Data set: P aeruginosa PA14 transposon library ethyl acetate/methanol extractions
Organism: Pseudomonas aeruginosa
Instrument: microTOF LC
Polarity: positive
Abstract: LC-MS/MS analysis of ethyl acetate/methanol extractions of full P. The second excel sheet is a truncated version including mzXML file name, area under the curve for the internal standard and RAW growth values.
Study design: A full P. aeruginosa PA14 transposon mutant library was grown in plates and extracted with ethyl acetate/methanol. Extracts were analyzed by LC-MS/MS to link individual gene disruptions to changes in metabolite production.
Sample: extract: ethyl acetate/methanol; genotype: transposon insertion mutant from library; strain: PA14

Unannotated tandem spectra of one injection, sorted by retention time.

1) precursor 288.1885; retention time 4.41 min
m/z,интенсивность
144.0405,6
146.0557,4
158.0593,14
159.0679,100
160.0721,17
162.0545,32
172.0752,26
173.0793,6
175.0623,16
176.0657,7
183.0671,6
184.0744,17
185.0776,4
186.0879,38
188.0706,7
198.0909,15
200.1042,5
286.1802,28

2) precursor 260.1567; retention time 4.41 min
m/z,интенсивность
130.0582,4
146.0598,13
147.0658,34
159.0716,3
161.0473,6
162.0531,8
173.0738,4
174.0732,3
175.0624,100
176.0663,11
177.0645,4
186.0527,22
187.0634,4
188.0683,25
189.0756,15
200.0695,3
255.8848,5
258.1478,10

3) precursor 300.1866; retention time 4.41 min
m/z,интенсивность
146.0642,23
154.9980,11
158.0621,14
159.0672,53
160.0691,17
162.0550,11
172.0729,58
175.0620,14
176.0689,19
183.0657,12
184.0735,20
185.0822,10
197.0827,13
198.0919,12
212.1077,11
216.1002,12
282.1928,12
298.2154,100

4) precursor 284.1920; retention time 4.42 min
m/z,интенсивность
158.0596,19
159.0693,60
160.0711,26
162.0530,14
172.0736,39
173.0824,10
174.0549,16
175.0618,23
176.0712,15
183.0630,18
184.0779,44
185.0816,21
186.0560,26
188.0700,9
198.0922,100
212.1073,17
226.1247,13
240.1403,14

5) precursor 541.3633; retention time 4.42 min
m/z,интенсивность
146.0757,1
159.0636,1
185.0848,5
221.7928,2
232.9510,1
259.9694,1
269.2573,5
270.1842,100
271.1918,19
272.1982,95
273.2024,13
274.1874,1
286.1901,2
314.0883,2
333.9357,1
385.2001,1
424.5117,2
451.4960,2

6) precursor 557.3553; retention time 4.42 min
m/z,интенсивность
173.0778,4
187.0908,5
244.1239,5
269.2596,4
270.1845,87
271.1856,19
272.1996,100
273.2015,7
286.1782,18
288.1951,87
289.1979,19
290.2047,4
338.8458,4
346.8716,5
397.3672,4
405.2971,4
409.1946,5
543.5573,5

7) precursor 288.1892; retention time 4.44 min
m/z,интенсивность
130.0635,4
158.0592,11
159.0681,100
160.0708,13
162.0548,31
172.0747,28
173.0796,8
175.0617,11
176.0685,4
184.0773,4
186.0907,45
187.0924,3
188.0704,4
198.0915,4
200.1056,6
214.1222,7
270.1839,8
286.1797,8

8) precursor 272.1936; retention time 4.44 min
m/z,интенсивность
130.0637,5
146.0580,3
158.0620,5
159.0682,100
160.0708,23
161.0775,2
168.0816,5
169.0792,2
172.0751,72
173.0804,15
175.0633,7
184.0749,73
185.0813,50
186.0892,19
187.0941,4
198.0915,6
199.0963,2
270.1854,97

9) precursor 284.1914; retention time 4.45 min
m/z,интенсивность
146.0602,16
156.0809,13
158.0609,20
159.0671,79
160.0718,14
162.0527,29
172.0713,60
174.0567,18
175.0613,45
183.0658,30
184.0742,72
185.0843,14
186.0579,46
188.0722,31
198.0911,100
200.1073,12
202.0790,13
212.1031,15

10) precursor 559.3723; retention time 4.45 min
m/z,интенсивность
162.0567,4
175.1006,4
186.0894,3
264.1379,5
270.1833,100
271.1937,8
272.1991,96
273.2037,24
274.2193,4
286.1790,11
287.1829,3
288.1957,88
289.1957,37
289.9766,3
290.2018,6
291.2116,4
337.7904,3
361.2030,3

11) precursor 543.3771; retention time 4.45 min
m/z,интенсивность
159.0581,9
185.0821,10
186.0894,8
250.8522,8
269.1548,10
270.1854,62
271.1848,14
272.1972,100
273.2019,30
274.1951,8
278.0214,10
283.2644,10
288.1941,14
313.9638,8
368.1657,10
395.4886,12
458.2795,7
459.1123,10

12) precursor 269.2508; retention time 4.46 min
m/z,интенсивность
130.0621,3
131.0701,2
144.0413,2
158.0584,3
159.0669,57
160.0737,5
168.0780,15
169.0802,2
170.0557,3
172.0748,45
173.0807,5
183.0686,5
184.0741,100
185.0808,69
186.0909,18
198.0891,9
199.0966,2
200.0959,2

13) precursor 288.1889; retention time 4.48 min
m/z,интенсивность
144.0443,4
158.0596,9
159.0671,100
160.0685,11
162.0544,26
172.0734,29
173.0803,8
175.0626,19
176.0677,8
184.0750,4
186.0886,31
188.0701,7
198.0908,6
200.1040,5
214.1200,6
242.1549,4
270.1857,6
286.1808,14

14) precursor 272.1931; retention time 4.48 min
m/z,интенсивность
145.0493,2
146.0605,2
158.0544,3
159.0667,78
160.0716,13
168.0800,7
172.0745,39
173.0798,13
175.0611,10
184.0747,73
185.0799,39
186.0875,19
187.0937,4
188.0728,2
198.0917,7
199.0951,3
202.0879,2
270.1853,100

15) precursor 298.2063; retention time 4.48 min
m/z,интенсивность
118.0670,13
143.1170,16
146.0556,12
148.1086,17
159.0682,100
160.0698,14
162.0598,11
172.0735,81
172.8808,12
173.0794,23
174.0477,22
175.0667,11
184.0733,29
188.0770,13
189.1275,14
198.0908,32
210.0944,12
296.1992,54

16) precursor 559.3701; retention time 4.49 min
m/z,интенсивность
159.0749,8
186.0892,10
210.0482,7
245.1405,8
269.2432,7
270.1829,97
271.0839,6
271.1877,27
272.2022,78
273.2133,16
286.1979,8
288.1964,100
289.2003,12
304.1365,7
336.1286,7
470.0342,12
479.2132,11
518.5718,12

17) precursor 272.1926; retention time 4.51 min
m/z,интенсивность
120.0445,2
130.0629,4
158.0595,4
159.0680,82
160.0680,10
168.0788,6
169.0820,3
172.0747,46
173.0791,14
175.0626,12
184.0738,76
185.0802,37
186.0859,15
188.0736,3
189.0709,3
198.0909,6
199.0983,2
270.1840,100

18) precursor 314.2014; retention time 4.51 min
m/z,интенсивность
132.0466,23
144.0488,25
158.0546,26
159.0688,100
160.0728,35
162.0550,26
172.0748,52
175.0646,67
183.0630,46
184.0723,90
185.0814,96
198.0942,100
200.0993,29
210.0883,23
212.1040,67
226.1145,21
238.1195,32
296.1980,37

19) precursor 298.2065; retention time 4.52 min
m/z,интенсивность
118.0601,13
159.0672,87
160.0738,19
163.0513,12
172.0735,100
173.0805,31
174.0557,23
177.0372,13
186.0589,12
188.0743,13
189.0748,13
198.0943,22
210.0916,25
225.1147,21
242.1457,15
245.1105,20
282.1833,19
296.1931,62

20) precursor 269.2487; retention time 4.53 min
m/z,интенсивность
158.0619,6
159.0673,48
160.0686,8
162.0479,2
168.0800,12
169.0814,5
170.0615,4
171.0585,3
172.0750,46
173.0806,10
182.0937,2
184.0748,100
185.0822,83
186.0903,22
187.0905,2
198.0900,12
211.1413,2
212.1040,3

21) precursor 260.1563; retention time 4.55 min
m/z,интенсивность
104.0682,6
146.0588,20
147.0646,28
159.0668,4
161.0471,4
162.0436,8
174.0561,12
175.0625,100
176.0637,30
186.0543,32
187.0556,4
188.0690,35
189.0797,6
198.0847,5
201.0792,5
202.0788,4
211.9741,5
258.1494,13

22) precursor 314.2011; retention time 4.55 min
m/z,интенсивность
120.0771,15
146.0532,14
158.0627,29
159.0676,100
160.0703,15
163.0594,16
172.0753,83
175.0641,15
184.0723,58
188.0739,15
197.0812,28
198.0877,34
202.0912,27
210.0927,13
212.1053,19
267.0880,17
296.1916,15
312.1895,17

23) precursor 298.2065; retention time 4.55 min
m/z,интенсивность
143.0712,8
158.0600,16
159.0670,100
160.0704,21
172.0736,92
173.0806,16
174.0835,8
177.0755,9
184.0730,26
185.0875,19
186.0629,10
197.0901,9
198.0852,66
199.0949,8
210.0896,8
212.1116,9
240.1322,12
296.2040,22

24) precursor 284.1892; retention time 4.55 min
m/z,интенсивность
129.0462,8
132.0700,7
146.0570,31
158.0600,7
159.0689,17
172.0727,18
174.0553,28
175.0604,77
176.0685,9
184.0764,28
185.0794,16
186.0540,100
188.0688,20
189.0796,10
198.0915,27
200.0739,15
202.0766,8
214.0803,7

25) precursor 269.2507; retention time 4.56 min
m/z,интенсивность
130.0618,3
131.0232,3
141.0958,3
159.0661,61
160.0733,3
168.0752,19
170.0513,3
172.0743,29
173.0856,6
183.0707,3
184.0745,100
185.0814,71
186.0885,22
194.1126,4
194.9127,3
198.0881,5
200.1042,4
203.2403,4

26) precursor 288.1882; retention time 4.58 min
m/z,интенсивность
146.0587,29
147.0677,12
158.0623,11
159.0670,94
160.0701,10
162.0537,25
172.0742,21
173.0807,9
175.0618,100
176.0668,12
186.0744,13
187.0856,8
188.0707,32
189.0744,10
198.0964,9
214.1224,7
270.1805,12
286.1802,67

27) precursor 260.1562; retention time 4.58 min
m/z,интенсивность
137.9711,6
146.0600,20
147.0696,24
148.0775,6
172.0853,5
174.0521,6
175.0614,100
176.0616,14
184.0685,6
186.0551,25
187.0729,5
188.0687,26
189.0714,8
215.1596,6
219.1705,5
228.9112,6
230.1183,6
258.1492,22

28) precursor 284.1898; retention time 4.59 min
m/z,интенсивность
146.0582,34
147.0679,14
158.0599,10
159.0669,25
162.0548,12
172.0773,10
174.0569,23
175.0632,100
176.0667,14
183.0668,7
184.0750,39
186.0553,86
188.0698,37
196.0828,8
198.0879,18
200.0679,18
201.0703,8
202.0859,25

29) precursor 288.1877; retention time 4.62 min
m/z,интенсивность
130.0621,6
146.0569,20
147.0658,19
158.0586,12
159.0663,57
162.0553,11
163.0582,5
172.0750,16
174.0563,9
175.0622,100
176.0661,18
184.0706,7
186.0586,30
187.0618,8
188.0687,34
189.0738,7
202.0868,5
286.1810,77

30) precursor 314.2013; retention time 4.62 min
m/z,интенсивность
146.0582,13
158.0590,47
159.0674,100
160.0744,27
162.0518,33
172.0740,64
173.0794,15
174.0552,12
175.0572,44
183.0652,19
184.0742,79
185.0820,51
186.0871,21
188.0687,33
196.0737,16
198.0955,29
296.1998,16
312.1915,16

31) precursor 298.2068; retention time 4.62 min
m/z,интенсивность
145.0543,7
146.0557,5
158.0600,11
159.0664,83
160.0674,16
162.0517,5
172.0747,100
173.0774,21
184.0711,15
185.0779,6
186.0892,12
197.0812,4
198.0888,9
199.0983,10
200.1083,5
211.0954,6
212.1036,10
296.1942,22

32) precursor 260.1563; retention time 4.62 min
m/z,интенсивность
82.0632,6
119.0734,8
146.0615,17
147.0664,19
156.0550,5
158.0761,5
159.0694,19
172.0745,6
175.0617,100
176.0623,21
177.0682,7
186.0536,18
187.0606,5
188.0682,28
193.0661,6
252.0042,7
254.9472,6
258.1498,13

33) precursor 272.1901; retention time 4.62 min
m/z,интенсивность
117.0580,7
123.1133,6
147.0653,23
159.0674,64
160.0756,21
166.0602,7
171.0835,6
172.0737,50
175.0626,46
176.0632,13
184.0738,37
185.0779,28
186.0568,26
188.0694,14
189.0924,6
201.0743,8
202.0788,9
270.1848,100

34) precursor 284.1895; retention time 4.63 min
m/z,интенсивность
120.0770,6
144.0794,7
146.0608,32
147.0629,24
159.0690,31
174.0543,16
175.0621,85
176.0645,29
184.0750,12
185.0833,20
186.0559,100
188.0713,29
189.0661,9
192.0666,7
198.0906,18
200.0678,15
201.0808,12
202.0877,22

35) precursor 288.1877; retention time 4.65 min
m/z,интенсивность
146.0602,21
147.0666,15
158.0615,5
159.0662,18
160.0700,7
162.0551,8
172.0749,10
174.0531,5
175.0622,100
176.0640,20
186.0574,25
187.0560,5
188.0711,33
189.0735,10
198.0863,5
200.0802,4
202.0837,6
286.1836,58

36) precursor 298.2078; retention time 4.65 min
m/z,интенсивность
130.0693,2
145.0505,5
158.0591,7
159.0669,100
160.0717,20
172.0748,75
173.0805,23
183.0672,4
184.0752,15
185.0836,7
186.0907,8
198.0879,11
199.0971,6
200.1116,3
210.0905,3
212.1094,3
224.1055,3
296.2000,17

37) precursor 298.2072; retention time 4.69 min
m/z,интенсивность
145.0528,5
159.0669,100
160.0697,18
168.0789,7
172.0735,83
173.0789,35
175.0606,8
184.0742,11
185.0838,7
186.0811,10
196.0750,5
197.0724,5
198.0932,8
200.1085,11
210.0901,10
211.1028,6
226.1137,6
296.1982,43

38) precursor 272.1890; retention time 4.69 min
m/z,интенсивность
130.0692,13
132.0833,14
146.0525,19
148.0854,15
159.0687,65
160.0699,31
172.0767,63
175.0641,46
176.0891,14
183.0757,18
184.0772,79
185.0888,16
186.0609,32
190.9817,16
197.0813,13
198.1028,13
211.1377,18
270.1839,100

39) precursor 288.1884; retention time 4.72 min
m/z,интенсивность
146.0594,12
147.0669,13
158.0566,2
159.0680,6
162.0525,4
174.0546,4
175.0619,100
176.0654,19
186.0542,20
187.0547,4
188.0696,46
189.0760,8
200.0664,4
202.0836,3
219.1751,4
286.1822,25

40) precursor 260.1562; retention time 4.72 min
m/z,интенсивность
117.0579,9
120.0420,9
146.0568,17
147.0641,25
148.0619,24
162.0507,8
172.0686,10
174.0559,7
175.0620,100
176.0669,28
177.0625,11
186.0570,9
187.0559,8
188.0703,32
190.0839,7
204.1043,8
234.9295,7
258.1456,12

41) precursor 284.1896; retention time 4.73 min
m/z,интенсивность
130.0617,6
146.0567,13
147.0674,10
158.0656,4
159.0688,16
172.0753,5
174.0538,8
175.0626,33
176.0684,10
184.0730,12
185.0798,6
186.0524,100
188.0701,33
198.0874,9
200.0677,5
201.0769,8
202.0879,6
216.1050,4

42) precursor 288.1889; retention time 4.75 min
m/z,интенсивность
133.0539,3
146.0591,11
147.0678,15
148.0713,3
159.0642,3
162.0529,4
174.0547,4
175.0627,100
176.0657,14
186.0538,16
187.0566,3
188.0698,37
189.0757,7
202.0867,6
286.1803,24

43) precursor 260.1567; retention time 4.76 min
m/z,интенсивность
120.0421,5
146.0570,7
147.0665,25
148.0698,9
159.0683,11
160.0617,9
174.0560,11
174.9200,3
175.0603,100
176.0683,19
177.0626,8
186.0526,16
188.0695,30
189.0728,7
200.0812,9
210.1404,7
229.1331,7
258.1562,6

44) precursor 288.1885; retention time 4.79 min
m/z,интенсивность
133.0527,3
146.0578,14
147.0673,17
158.0635,3
159.0673,5
162.0520,4
174.0525,5
175.0623,100
176.0653,24
186.0541,42
187.0578,4
188.0684,37
189.0730,9
200.0710,3
201.0791,3
202.0841,5
219.1729,3
286.1786,55

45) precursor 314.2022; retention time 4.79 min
m/z,интенсивность
146.0605,27
147.0647,12
158.0563,31
159.0676,100
160.0748,25
162.0534,17
172.0744,50
174.0547,16
175.0665,41
176.0671,24
183.0683,15
184.0777,41
186.0810,15
188.0680,16
196.0722,31
198.0866,73
296.2043,23
312.2317,20

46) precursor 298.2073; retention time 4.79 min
m/z,интенсивность
146.0553,7
158.0598,10
159.0663,100
160.0712,23
172.0760,51
173.0806,17
174.0547,16
175.0604,16
184.0706,47
185.0837,48
186.0746,10
198.0883,13
200.1080,11
210.0910,20
211.1023,10
219.0383,7
251.1142,7
296.1945,9

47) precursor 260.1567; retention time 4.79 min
m/z,интенсивность
118.0668,7
146.0599,5
147.0655,42
159.0692,19
161.0508,6
162.0514,5
172.1019,7
175.0618,100
176.0647,21
177.0539,4
186.0559,36
187.0640,5
188.0703,24
189.0789,6
200.0629,6
201.0830,7
202.0785,6
258.1420,6

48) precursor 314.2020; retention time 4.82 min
m/z,интенсивность
159.0663,100
160.0733,45
162.0536,42
172.0777,77
174.0567,44
175.0612,48
176.0627,22
183.0656,27
184.0748,90
185.0787,26
188.0727,32
198.0887,63
199.0960,23
200.1012,18
212.1048,27
226.1248,19
240.1376,17
296.1987,23

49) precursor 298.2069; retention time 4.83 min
m/z,интенсивность
158.0599,15
159.0686,84
160.0824,12
172.0736,75
173.0791,21
174.0514,20
174.1316,11
175.0643,24
182.1021,16
183.0789,13
184.0744,100
185.0760,59
186.0932,18
196.0732,28
198.0875,41
210.0909,45
211.0932,22
296.2003,52

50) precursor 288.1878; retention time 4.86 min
m/z,интенсивность
130.0618,3
133.0527,2
146.0583,11
147.0661,11
148.0680,2
159.0650,3
174.0544,6
175.0619,63
176.0646,10
186.0543,81
187.0549,9
188.0708,25
189.0757,5
200.0712,3
201.0783,4
202.0844,6
214.0896,2
286.1810,100

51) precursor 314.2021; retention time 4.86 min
m/z,интенсивность
146.0611,33
147.0667,15
159.0692,100
160.0728,40
162.0552,17
172.0779,73
174.0552,29
175.0623,61
184.0728,58
185.0801,21
186.0618,19
188.0704,77
198.0894,89
202.0744,15
210.0898,19
212.1008,20
296.2050,15
312.2331,26

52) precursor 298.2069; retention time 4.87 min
m/z,интенсивность
159.0669,86
160.0737,10
168.0836,13
172.0740,54
173.0812,31
174.0478,9
175.0648,22
183.0618,15
184.0741,100
185.0827,61
186.0951,17
198.0914,24
199.0999,12
200.1042,10
202.0849,17
210.0889,13
254.1542,12
296.2007,35

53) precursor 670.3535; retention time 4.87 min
m/z,интенсивность
111.0412,26
129.0680,14
158.9911,25
171.1367,50
185.0127,16
211.1361,26
263.0410,16
304.8708,14
315.1046,88
331.1421,20
381.2540,100
382.2559,19
391.1652,16
409.1815,22
503.2479,47
504.2481,15
527.3254,27
554.8499,15

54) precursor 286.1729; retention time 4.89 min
m/z,интенсивность
130.0646,1
146.0582,10
147.0649,11
158.0615,2
159.0687,3
172.0795,2
174.0534,6
175.0622,38
176.0661,6
184.0762,2
186.0542,100
187.0580,10
188.0687,21
189.0756,7
200.0684,5
201.0734,3
202.0858,7
214.0855,3

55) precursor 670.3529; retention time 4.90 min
m/z,интенсивность
85.0266,13
129.0570,12
153.1270,14
171.1391,45
203.0245,13
211.1268,25
245.0367,20
263.0396,24
287.1225,12
315.1039,53
317.1267,18
329.1253,13
333.1128,20
381.2589,100
409.1654,24
503.2457,22
527.3207,20
537.2310,12

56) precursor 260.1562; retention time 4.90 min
m/z,интенсивность
105.0391,10
119.0662,8
134.0609,7
146.0561,22
147.0633,21
159.0637,9
162.0553,8
172.0852,9
175.0614,100
176.0674,27
186.0541,7
187.0553,9
188.0660,16
189.0777,16
258.1482,6

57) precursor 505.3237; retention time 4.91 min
m/z,интенсивность
97.0636,14
107.0805,6
108.0854,5
109.1017,16
111.1148,10
120.8814,10
135.1177,57
149.1341,7
153.1267,100
154.1259,14
171.1378,55
172.1392,7
173.1404,7
269.2169,6
270.1485,7
503.2407,9

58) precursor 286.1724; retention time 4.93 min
m/z,интенсивность
146.0593,11
147.0646,6
158.0571,2
159.0633,3
172.0736,2
174.0544,13
175.0610,52
176.0645,7
186.0528,100
187.0538,12
188.0676,22
189.0752,6
198.0942,2
200.0695,10
201.0803,5
202.0852,9
203.0934,2
216.0952,2

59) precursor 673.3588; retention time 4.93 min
m/z,интенсивность
169.0427,15
211.1239,20
263.1115,9
315.1031,76
316.1069,14
331.1378,11
333.1096,20
357.1859,18
373.1512,9
381.2599,100
382.2631,31
409.1571,14
503.2408,44
527.3137,42
528.3229,13
537.2254,17
543.2874,8
555.2275,8

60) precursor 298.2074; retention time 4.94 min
m/z,интенсивность
93.0554,9
158.0596,6
159.0671,100
160.0693,24
168.0783,10
172.0736,78
173.0789,15
175.0623,7
184.0733,91
185.0822,55
186.0863,26
198.0924,23
201.1008,8
210.0876,9
212.1072,10
226.1225,14
260.1224,6
296.1939,14
